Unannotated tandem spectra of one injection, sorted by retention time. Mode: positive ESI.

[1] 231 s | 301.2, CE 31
133.1 (39), 134.2 (100), 271.2 (7)

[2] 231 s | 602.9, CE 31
300.5 (20), 301.1 (58), 302.1 (100), 303.2 (39), 330.1 (16), 434.2 (13), 435.2 (14), 467.9 (18), 543.4 (13), 571.2 (19), 573.2 (15), 583.5 (19), 584.5 (19), 585.2 (26)

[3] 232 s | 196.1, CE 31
149.1 (6), 150.1 (100), 163.3 (8), 164.0 (28)

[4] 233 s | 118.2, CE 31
72.1 (100)

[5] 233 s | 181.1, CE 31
132.3 (4), 133.1 (61), 134.1 (100), 135.1 (22), 149.0 (30), 162.0 (5), 163.1 (8)

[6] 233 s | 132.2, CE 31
86.2 (100)

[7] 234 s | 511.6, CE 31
177.1 (5), 207.7 (5), 221.1 (8), 229.6 (10), 243.1 (5), 251.6 (12), 273.6 (15), 295.4 (10), 317.4 (8), 458.8 (12), 480.9 (13), 494.3 (100), 502.7 (16)

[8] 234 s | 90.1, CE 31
61.8 (100), 72.1 (73)

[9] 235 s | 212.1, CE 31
149.2 (40), 165.2 (19), 166.1 (25), 167.1 (17), 169.1 (15), 175.3 (15), 177.2 (23), 179.1 (23), 180.1 (20), 181.1 (17), 183.1 (26), 193.2 (88), 194.0 (100), 195.0 (56)

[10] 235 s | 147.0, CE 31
85.1 (19), 86.1 (49), 87.1 (5), 100.1 (29), 101.1 (27), 102.0 (9), 115.1 (11), 118.1 (21), 119.1 (9), 128.1 (76), 129.0 (100), 130.1 (6)

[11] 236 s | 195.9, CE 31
150.1 (16), 151.0 (6), 163.2 (28), 164.0 (100), 167.0 (6), 177.1 (11), 178.1 (10)

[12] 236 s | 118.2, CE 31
72.1 (100)

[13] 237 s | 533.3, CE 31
177.1 (5), 207.6 (6), 221.1 (9), 229.5 (15), 243.0 (5), 251.6 (16), 265.0 (8), 273.6 (18), 295.5 (14), 317.6 (9), 480.7 (12), 502.8 (18), 515.7 (7), 516.3 (100)

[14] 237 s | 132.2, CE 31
86.2 (100)

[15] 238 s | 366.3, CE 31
264.2 (9), 292.2 (5), 293.3 (8), 305.3 (5), 320.3 (100), 321.3 (22), 322.3 (8)

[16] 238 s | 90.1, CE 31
58.0 (4), 59.8 (4), 61.2 (42), 62.0 (97), 72.2 (100)

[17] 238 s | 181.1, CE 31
133.2 (54), 134.1 (100), 135.1 (22), 149.0 (32), 162.1 (4), 163.1 (9)

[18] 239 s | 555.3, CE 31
177.1 (8), 199.1 (5), 221.1 (14), 229.6 (15), 243.0 (7), 251.5 (20), 265.0 (9), 273.6 (19), 295.6 (15), 317.5 (7), 493.8 (6), 502.8 (18), 524.8 (19), 538.3 (100)

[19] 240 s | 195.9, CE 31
150.1 (5), 151.1 (5), 163.3 (24), 164.0 (100), 177.1 (8), 178.1 (6)

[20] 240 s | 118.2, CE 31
72.1 (100)

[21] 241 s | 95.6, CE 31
67.0 (100), 68.2 (56), 83.0 (13)

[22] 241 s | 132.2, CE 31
86.2 (100)

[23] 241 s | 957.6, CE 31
538.0 (52), 637.2 (73), 888.5 (53), 897.2 (53), 898.0 (60), 898.8 (65), 912.3 (62), 920.8 (79), 921.9 (97), 931.6 (60), 936.9 (100), 937.7 (53), 938.5 (55), 945.2 (70)

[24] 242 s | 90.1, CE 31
60.7 (10), 61.9 (100), 72.1 (90)

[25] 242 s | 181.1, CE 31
132.3 (4), 133.2 (59), 134.2 (100), 135.1 (22), 149.0 (41), 162.0 (5), 163.1 (7)

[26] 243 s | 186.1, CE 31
110.1 (77), 111.1 (8), 126.2 (10), 139.1 (16), 140.1 (9), 141.1 (7), 149.1 (9), 153.0 (10), 154.0 (6), 157.2 (19), 167.0 (100), 168.1 (30), 169.1 (47), 170.0 (8)

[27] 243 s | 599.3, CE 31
177.1 (8), 207.5 (10), 221.1 (20), 229.6 (18), 243.0 (8), 251.0 (8), 251.6 (16), 265.0 (9), 273.5 (23), 295.5 (13), 317.7 (14), 546.9 (18), 568.8 (18), 582.3 (100)

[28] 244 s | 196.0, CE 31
134.1 (100), 135.1 (58), 136.2 (9), 163.9 (73)

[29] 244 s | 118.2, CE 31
72.2 (100)

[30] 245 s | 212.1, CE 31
193.1 (8), 194.4 (11), 195.1 (100)

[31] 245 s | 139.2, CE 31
69.1 (100), 83.1 (10), 95.2 (7), 97.1 (5), 107.0 (5), 121.1 (41), 139.1 (4)

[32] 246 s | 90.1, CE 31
60.9 (25), 61.9 (100), 72.0 (87), 90.1 (4)

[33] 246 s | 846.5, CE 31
538.0 (100), 637.0 (60), 637.9 (43), 763.8 (63), 794.2 (52), 795.3 (54), 801.4 (38), 827.6 (41), 828.7 (60), 829.8 (59), 830.5 (71), 833.0 (43), 833.7 (54), 834.9 (62)

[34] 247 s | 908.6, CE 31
538.1 (25), 541.2 (7), 579.2 (8), 636.9 (28), 637.6 (10), 707.3 (24), 723.4 (6), 738.5 (36), 795.0 (23), 795.6 (10), 834.7 (76), 839.8 (7), 840.6 (100), 841.3 (14)

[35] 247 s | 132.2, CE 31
86.2 (100)

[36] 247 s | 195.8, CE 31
134.1 (37), 135.1 (20), 151.1 (4), 163.3 (17), 164.0 (100), 177.1 (9), 178.0 (6)

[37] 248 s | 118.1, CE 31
72.1 (100)

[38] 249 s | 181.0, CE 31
133.1 (66), 134.1 (100), 135.1 (23), 149.0 (25), 162.0 (5), 163.0 (7)

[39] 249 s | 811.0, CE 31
495.0 (15), 594.3 (10), 643.5 (6), 681.0 (7), 730.6 (5), 739.3 (8), 745.0 (11), 745.7 (100), 779.2 (4), 794.7 (5), 795.4 (10), 796.8 (5)

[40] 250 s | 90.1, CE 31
61.0 (12), 62.0 (100), 72.1 (88), 90.1 (6)

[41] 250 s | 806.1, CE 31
577.7 (16), 631.2 (27), 634.3 (14), 684.0 (10), 707.1 (8), 720.6 (11), 721.5 (9), 724.3 (14), 744.3 (20), 745.3 (22), 756.3 (10), 761.8 (80), 762.5 (100), 771.0 (11)

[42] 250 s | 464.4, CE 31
453.0 (100)

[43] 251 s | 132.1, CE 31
86.1 (100)

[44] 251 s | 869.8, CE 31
523.5 (12), 582.4 (16), 632.1 (8), 740.2 (26), 762.3 (16), 766.9 (100), 767.7 (14), 791.7 (18), 831.2 (11), 833.2 (9), 837.6 (10), 841.9 (10), 855.6 (9), 856.8 (12)

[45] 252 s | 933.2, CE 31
538.1 (21), 637.1 (39), 638.0 (4), 707.3 (15), 708.3 (7), 738.4 (30), 739.1 (17), 795.1 (11), 858.9 (45), 864.8 (100)

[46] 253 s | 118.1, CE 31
72.2 (100)

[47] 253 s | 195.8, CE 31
134.1 (7), 135.2 (6), 150.1 (4), 151.0 (8), 163.3 (23), 164.0 (100), 167.1 (5), 177.0 (12), 178.0 (14)

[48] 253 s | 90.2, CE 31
57.6 (4), 60.8 (14), 61.4 (27), 62.1 (84), 72.1 (100), 73.1 (7), 90.2 (7)

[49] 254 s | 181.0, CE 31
133.2 (62), 134.1 (100), 135.2 (21), 149.0 (30), 162.0 (5), 163.1 (8)

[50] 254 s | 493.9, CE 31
482.3 (100)

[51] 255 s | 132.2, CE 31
86.2 (100)

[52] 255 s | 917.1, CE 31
775.2 (6), 831.7 (6), 856.4 (9), 876.7 (14), 881.1 (59), 883.9 (31), 887.5 (100)

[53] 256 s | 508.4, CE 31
497.0 (100)

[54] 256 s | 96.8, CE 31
55.1 (56), 67.2 (8), 69.2 (100), 79.1 (93), 97.0 (5)

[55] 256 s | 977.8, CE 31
884.9 (41), 886.2 (46), 887.9 (43), 898.3 (67), 910.3 (81), 916.5 (41), 932.3 (44), 933.3 (47), 934.2 (40), 937.1 (42), 944.5 (67), 956.2 (100), 957.6 (54), 961.3 (49)

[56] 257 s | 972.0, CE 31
890.0 (62), 891.3 (20), 903.9 (23), 920.7 (20), 921.8 (15), 927.3 (100), 928.4 (33), 934.6 (25), 939.1 (19), 948.9 (16), 953.3 (17), 956.1 (17), 959.5 (23), 960.4 (18)

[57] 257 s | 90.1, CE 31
61.4 (53), 62.1 (70), 71.3 (5), 72.1 (100), 90.0 (4)

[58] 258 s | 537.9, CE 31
229.7 (6), 243.2 (4), 273.7 (5), 295.5 (4), 305.8 (4), 320.5 (6), 496.8 (4), 502.6 (6), 517.5 (4), 526.4 (100)

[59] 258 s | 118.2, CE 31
72.1 (100)

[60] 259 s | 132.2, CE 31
86.2 (100)

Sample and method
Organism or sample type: Rattus norvegicus
MS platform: Thermo Q Exactive Orbitrap
Method: positive mode, reversed phase C18-PFP
Material: brain tissue
This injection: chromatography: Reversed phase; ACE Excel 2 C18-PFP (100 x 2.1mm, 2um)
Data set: Cocaine administration and withdrawal
